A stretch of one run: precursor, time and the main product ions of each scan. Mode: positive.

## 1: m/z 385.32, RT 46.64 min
"mz","RelativeIntensity"
"120.0237","6"
"175.0026","7"
"234.1778","6"
"277.0037","3"
"313.0970","4"
"317.8797","2"
"334.7276","14"
"335.2293","5"
"350.0661","4"
"357.0591","4"
"357.0871","6"
"367.0920","11"
"368.0766","100"

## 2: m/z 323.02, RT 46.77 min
"mz","RelativeIntensity"
"223.0390","2"
"251.0340","19"
"295.0239","25"
"304.0242","100"
"305.0276","23"
"323.0188","20"

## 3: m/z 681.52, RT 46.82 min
"mz","RelativeIntensity"
"209.1654","6"
"336.2289","9"
"337.2323","8"
"435.3340","13"
"436.3374","24"
"452.3604","4"
"453.3642","9"
"454.3473","4"
"553.4526","5"
"563.4005","7"
"644.4955","8"
"662.5057","100"
"663.5089","34"
"681.5187","90"

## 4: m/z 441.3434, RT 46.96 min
"mz","RelativeIntensity"
"198.1489","5"
"202.0499","2"
"244.2021","16"
"297.2536","3"
"314.2803","12"
"336.2283","4"
"337.2122","19"
"354.2388","25"
"412.0930","10"
"413.0775","8"
"422.1136","7"
"423.1174","3"
"423.3332","28"
"424.3170","100"

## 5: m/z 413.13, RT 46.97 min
"mz","RelativeIntensity"
"175.0026","3"
"304.0240","3"
"323.0815","8"
"340.7514","3"
"341.0921","8"
"368.0766","44"
"377.1133","5"
"384.0504","2"
"385.0819","2"
"395.0663","100"
"395.1242","37"
"395.2774","8"
"404.2831","27"

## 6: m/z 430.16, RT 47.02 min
"mz","RelativeIntensity"
"120.0235","8"
"216.1234","6"
"318.9215","5"
"320.9186","4"
"368.0763","10"
"385.1029","100"
"402.0620","8"
"407.2511","4"
"411.0618","5"
"412.0119","5"
"412.0462","11"
"412.1285","8"
"413.0508","5"
"413.0754","7"

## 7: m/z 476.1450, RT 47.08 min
"mz","RelativeIntensity"
"350.0638","4"
"368.0767","23"
"370.0710","4"
"384.0502","89"
"385.0544","5"
"405.0879","10"
"406.0886","3"
"408.0500","7"
"431.0851","3"
"432.0905","9"
"449.0771","5"
"450.0608","16"
"459.0975","100"
"460.0815","4"

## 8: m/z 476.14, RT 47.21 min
"mz","RelativeIntensity"
"130.9232","6"
"149.0490","6"
"245.8861","6"
"296.9347","5"
"350.0643","13"
"368.0766","79"
"413.0760","27"
"420.3918","6"
"431.0875","100"
"442.5242","5"
"447.2088","7"
"458.1340","45"
"465.3196","6"
"465.8242","7"

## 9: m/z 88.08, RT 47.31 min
"mz","RelativeIntensity"
"70.0651","100"
"71.0492","17"
"77.0050","3"
"85.8870","4"

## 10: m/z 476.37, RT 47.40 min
"mz","RelativeIntensity"
"231.8465","2"
"249.1726","3"
"368.0763","21"
"384.0503","100"
"391.3579","2"
"405.0867","8"
"413.0762","6"
"431.0873","33"
"431.1238","3"
"449.0761","4"
"450.0609","9"
"450.9935","2"
"458.1360","13"
"459.1028","3"

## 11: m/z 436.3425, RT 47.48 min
"mz","RelativeIntensity"
"209.1650","24"
"210.1490","22"
"210.1682","7"
"211.1524","5"
"226.1915","50"
"227.1949","14"
"228.1596","5"
"309.2538","3"
"326.2806","3"
"335.2443","5"
"336.2282","100"
"337.2316","51"
"417.3225","31"
"418.3256","25"

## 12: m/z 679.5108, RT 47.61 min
"mz","RelativeIntensity"
"209.1664","7"
"326.2826","9"
"336.2305","14"
"435.3362","27"
"436.3202","9"
"452.3629","18"
"453.3461","6"
"562.3998","11"
"569.4788","5"
"643.4955","11"
"661.5060","100"
"662.5093","39"
"663.5132","5"
"679.5157","62"

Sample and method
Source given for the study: environmental samples
Acquired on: LTQ Orbitrap Velos Pro
Preparation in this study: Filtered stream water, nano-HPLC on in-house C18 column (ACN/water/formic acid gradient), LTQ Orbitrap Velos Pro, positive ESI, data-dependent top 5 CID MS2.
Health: hydraulic fracturing impacted
Treatment: DBNPA biocide
Material: stream water
Microcosm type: biotic
Time: day 28
Setting: Laurel stream
Title: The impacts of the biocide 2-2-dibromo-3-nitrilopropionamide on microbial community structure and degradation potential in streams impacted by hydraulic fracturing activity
